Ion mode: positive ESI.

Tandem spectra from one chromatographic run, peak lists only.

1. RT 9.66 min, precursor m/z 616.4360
strong (>30%): 616.4368 540.0019
medium (5-30%): 477.9850 351.9625 245.9367 455.9842 331.9552 475.9938 225.9303 393.9661 267.9385 289.9486 229.9198 287.9491 246.9169 269.9370 290.9269 274.9281

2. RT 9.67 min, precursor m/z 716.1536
strong (>30%): 716.1537
medium (5-30%): 713.5261 714.4514 257.8311 286.8438 382.1927 368.3894 712.7963 709.5079 713.9718 505.3486 438.3180 709.1363 493.3164 604.2428 464.2962 713.1669 431.7701

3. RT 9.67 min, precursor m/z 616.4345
strong (>30%): 540.0021 455.9869 393.9678 331.9571 289.9447 274.9313 245.9375 227.9255 247.9323 477.9920 228.9097 229.9168 290.9230 248.9171 475.9933 371.9661 263.9472
medium (5-30%): 329.9559

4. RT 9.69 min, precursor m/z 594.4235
strong (>30%): 594.4229
medium (5-30%): 217.1036 310.3091 123.0391 591.3959 591.9460 278.0901 295.1396 328.2637 548.8740 212.0961 583.4229 592.3878 257.8548 283.2696 90.9703 85.0995 255.1290

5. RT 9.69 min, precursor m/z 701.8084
strong (>30%): 701.8065
medium (5-30%): 186.1251 698.7145 673.2975 613.4366 179.0889 325.2285 306.1990 555.3671 618.8963 95.0834 700.1320 221.0787 362.1689 383.2093 408.2520 506.3531 117.0885

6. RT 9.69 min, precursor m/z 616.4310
strong (>30%): 616.4311 540.0062 227.9225 475.9893 558.0155 269.9346
medium (5-30%): 393.9667 415.9677 331.9472 229.9230 309.9496 477.9821 311.9463 245.9346 228.9214 455.9809 332.9402 373.9579

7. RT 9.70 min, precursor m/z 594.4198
strong (>30%): 594.4219
medium (5-30%): 283.2673 591.3914 310.3097 479.3105 592.4195 577.5380 295.1397 590.1223 293.1389 343.2264 365.1465 145.1004 307.7175 321.2163 573.4504 207.1114 309.3208

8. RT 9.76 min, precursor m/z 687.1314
strong (>30%): 687.1322
medium (5-30%): 685.4284 389.2639 117.0898 418.9920 331.2196 211.0897 429.2829 574.3750 684.2333 207.1414 291.1798 571.2427 184.8897 195.8006 449.8208 624.7250 679.4435

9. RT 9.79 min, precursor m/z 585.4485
strong (>30%): 585.4479
medium (5-30%): 558.0350 190.9007 165.0506 248.8608
weak (<5%): 125.0800 300.8477 583.3486 124.0398 547.2345 255.1203 583.2361 95.0454 124.0867 179.0627 237.1132 82.9401 302.9749

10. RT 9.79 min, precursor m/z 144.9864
strong (>30%): 121.9642 131.9600
weak (<5%): 132.9660 86.0542

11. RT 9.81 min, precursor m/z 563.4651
strong (>30%): 237.1113 209.1184 563.4635 293.1699
medium (5-30%): 507.4106 238.1110 561.3904 294.1743 210.1200 185.0564 507.3797 153.0544 310.3097 101.0617 290.1732 508.4067 181.0487 170.9269

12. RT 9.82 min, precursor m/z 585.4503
strong (>30%): 585.4485
medium (5-30%): 558.0126
weak (<5%): 149.0813 190.8981 583.2673 192.8915 251.0595 333.1604 291.0134 494.0222 342.7534 370.8667 123.0508 285.9600 250.8487 449.0728 372.0027 123.0753

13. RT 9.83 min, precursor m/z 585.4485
strong (>30%): 585.4474
medium (5-30%): 558.0273 530.3925 80.9460 209.9188 529.3763 193.0549 453.7734 159.9815 168.9760 239.0852 251.0269 582.9641 336.0457 415.0586 250.8563 486.3707
weak (<5%): 159.0598

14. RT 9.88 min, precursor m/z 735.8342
strong (>30%): 735.8334
medium (5-30%): 733.5121 705.9429 447.3031 277.3471 733.4774 117.0884 496.8776 329.0258 368.2451 230.9304 733.9975 400.9574 691.9465 230.2475 313.1939 359.2448 734.1899

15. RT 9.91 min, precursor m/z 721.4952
strong (>30%): 721.4960
medium (5-30%): 719.5172 719.4036 671.5187 395.8050 718.4633 233.1693 261.1126 369.2513 711.2083 195.8042 608.3389 668.7723 167.0325 177.1198 235.1586 285.0161 719.0444

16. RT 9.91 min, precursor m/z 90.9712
strong (>30%): 88.0021 78.9967
medium (5-30%): 88.9999 83.9943
weak (<5%): 79.9900

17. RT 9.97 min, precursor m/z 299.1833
strong (>30%): 299.1812
medium (5-30%): 121.1043
weak (<5%): 167.0607 212.0953 154.9655 177.1148 253.1646 99.0418 236.0031 134.0675 245.1107 283.1763 233.9021

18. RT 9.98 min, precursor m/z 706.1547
strong (>30%): 706.1456
medium (5-30%): 336.7120 704.2026 444.0593 351.7368 415.9480 137.0962 409.2781 157.1327 493.6687 505.0045 541.2784 699.1709 380.2676 267.1806 292.8633 149.0873 342.7076

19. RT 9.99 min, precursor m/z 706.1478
strong (>30%): 706.1487 325.2238
medium (5-30%): 686.7985 293.1956 308.2090 505.3335 267.2014 670.4788 539.0617 293.6933 698.8212 174.0490 525.3552 140.0795 253.8461 340.1473 438.3011 496.3359

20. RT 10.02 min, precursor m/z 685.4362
strong (>30%): 685.4368
weak (<5%): 669.9369 477.3217 517.2052 190.9030 492.5294 655.1234 683.4857 680.9540 682.4566 157.0842 248.0826 99.0784 322.9930 358.1919 417.2566 468.2289 513.2427

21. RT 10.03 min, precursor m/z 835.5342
strong (>30%): 173.0764
medium (5-30%): 833.2236 174.0804 685.4412 832.8903 350.1980 583.8793 232.1147 125.1213 833.5259 625.9219 554.3777 257.1664 833.5881 244.1620 785.5502 173.0085 443.1457

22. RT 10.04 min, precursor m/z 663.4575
strong (>30%): 663.4558 495.2686 551.3342 383.1388 608.4052 439.1981
medium (5-30%): 607.3993 496.2705 440.2031 552.3308 384.1380 327.0673 660.4835 251.0432 661.4325 328.0857 200.0136 495.3252

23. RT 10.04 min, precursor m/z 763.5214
strong (>30%): 101.0683
medium (5-30%): 759.8548 123.0359 198.0878 101.1282 351.2237 761.8560 760.1867 117.0893 706.1017 281.0988 548.0886 607.6109 384.2020 347.1927 179.1080 706.8124 265.1479

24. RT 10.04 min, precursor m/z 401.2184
strong (>30%): 399.3059
medium (5-30%): 352.6786 353.6999 263.0587 76.9353 326.1443 399.2114 357.9965 353.1904 393.9743 228.9316 318.1673 217.0939 353.1449 209.0868 347.1473 118.9657 158.9550

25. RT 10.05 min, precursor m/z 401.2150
strong (>30%): 399.3076
medium (5-30%): 353.6718 353.1805 352.6780 354.6844 401.2098 378.0030 354.1848 390.2090 264.0305 353.7107 115.9642 311.1879 319.1297 358.0040 345.6714 251.1278 399.1628

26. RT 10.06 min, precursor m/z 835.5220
strong (>30%): 173.0764
medium (5-30%): 174.0783 833.5878 832.8995 569.3564 833.2595 686.4448 833.5546 265.1368 374.7225 423.2939 685.4432 553.0690 640.9287 833.5239
weak (<5%): 157.1170 742.7736 438.3037

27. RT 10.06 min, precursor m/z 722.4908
strong (>30%): 685.4359
medium (5-30%): 686.4394 663.4545 495.2663 551.3289 607.3937 664.4554
weak (<5%): 719.0099 552.3259 439.2102 720.8205 608.3992

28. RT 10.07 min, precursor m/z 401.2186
strong (>30%): 399.3065 352.6777
medium (5-30%): 353.6747 117.9564 361.1907 344.6680 353.1720 354.1773 280.0691 278.0784 262.0473 390.2122 291.9462 261.8738 199.0622 344.1015 355.9360 326.1497

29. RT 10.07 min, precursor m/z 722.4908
strong (>30%): 685.4360 686.4416
medium (5-30%): 664.4606 663.4571 439.2052 495.2649 383.1367 607.3943
weak (<5%): 551.3277 608.3889 496.2693 665.4567 440.2038 687.4405

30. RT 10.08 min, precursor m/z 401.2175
strong (>30%): 399.3079 352.6770
medium (5-30%): 367.9977 353.1783 378.0025 378.9987 262.0477 354.1786 115.9586 389.7023 117.9583 353.6798 291.9317 399.2163 387.0038 390.7225 227.9441 212.0399
